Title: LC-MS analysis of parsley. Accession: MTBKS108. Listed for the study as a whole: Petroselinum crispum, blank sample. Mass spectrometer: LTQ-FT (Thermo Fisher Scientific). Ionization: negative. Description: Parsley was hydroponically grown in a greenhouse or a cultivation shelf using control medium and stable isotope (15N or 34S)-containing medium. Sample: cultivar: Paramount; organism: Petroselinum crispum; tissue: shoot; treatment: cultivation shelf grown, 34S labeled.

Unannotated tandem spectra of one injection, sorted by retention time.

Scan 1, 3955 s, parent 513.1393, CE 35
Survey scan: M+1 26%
495.319 26.5%; 494.341 5.3%; 492.048 4.3%; 486.834 3.3%; 469.356 81.6%; 467.168 8.2%; 436.971 3.5%; 425.305 3.3%; 363.677 6.6%; 350.659 5.6%; 349.221 100.0%; 311.105 3.8%; 309.246 3.8%; 163.062 42.5%

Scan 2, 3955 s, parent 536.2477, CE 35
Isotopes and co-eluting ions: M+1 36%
518.558 2.2%; 504.299 3.2%; 500.437 32.9%; 492.542 3.6%; 476.667 3.0%; 456.391 100.0%; 449.537 6.1%; 331.352 6.0%

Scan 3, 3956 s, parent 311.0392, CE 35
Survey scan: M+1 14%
293.269 3.7%; 230.096 100.0%; 229.091 73.4%

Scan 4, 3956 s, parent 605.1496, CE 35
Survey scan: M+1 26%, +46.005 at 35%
563.299 52.5%; 545.262 31.4%; 473.240 26.8%; 443.231 6.1%; 311.226 4.9%; 269.123 100.0%

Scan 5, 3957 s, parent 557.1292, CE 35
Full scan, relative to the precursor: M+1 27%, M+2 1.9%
539.400 2.6%; 522.272 4.3%; 514.243 100.0%; 484.552 2.9%; 478.561 4.8%; 470.434 2.5%; 412.480 2.2%; 352.337 2.3%

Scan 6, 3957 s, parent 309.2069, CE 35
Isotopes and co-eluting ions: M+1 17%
291.334 88.0%; 273.214 22.3%; 251.107 2.9%; 239.177 42.3%; 229.080 100.0%; 221.185 10.6%; 183.094 2.0%; 171.036 18.6%; 137.139 2.1%

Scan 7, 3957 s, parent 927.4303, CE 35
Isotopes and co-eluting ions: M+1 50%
910.052 5.3%; 909.373 11.2%; 883.524 100.0%; 881.465 4.5%; 866.436 4.9%; 865.622 9.7%; 840.570 62.4%; 839.852 9.0%; 822.531 4.6%; 796.362 82.6%; 778.452 11.2%; 734.190 4.7%; 564.340 5.1%; 546.437 5.8%

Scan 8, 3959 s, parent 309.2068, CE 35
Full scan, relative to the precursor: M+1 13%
291.233 100.0%; 273.204 22.4%; 265.305 3.1%; 251.239 4.0%; 239.166 44.6%; 229.085 98.5%; 221.252 9.4%; 182.957 2.7%; 171.076 20.5%; 137.029 2.8%

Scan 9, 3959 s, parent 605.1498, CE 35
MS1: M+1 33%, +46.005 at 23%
586.495 2.5%; 563.312 77.6%; 545.317 37.9%; 473.218 29.0%; 455.308 2.1%; 443.197 4.5%; 311.151 7.1%; 269.105 100.0%

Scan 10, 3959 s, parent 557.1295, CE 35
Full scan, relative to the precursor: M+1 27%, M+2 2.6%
540.258 9.9%; 539.352 2.1%; 529.173 2.8%; 522.113 3.5%; 514.342 100.0%; 513.623 14.1%; 511.421 2.9%; 478.262 3.2%; 472.289 6.2%; 469.786 3.0%; 456.322 2.3%; 412.154 4.8%; 305.367 3.2%; 162.954 4.2%

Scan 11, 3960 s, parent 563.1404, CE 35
443.099 4.1%; 431.282 16.2%; 311.051 4.3%; 269.058 100.0%

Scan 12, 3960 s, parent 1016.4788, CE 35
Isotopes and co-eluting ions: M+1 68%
997.794 6.1%; 972.214 15.8%; 918.402 11.1%; 852.640 4.0%; 742.828 5.7%; 668.543 2.9%; 654.334 2.8%; 308.094 100.0%; 290.221 9.9%
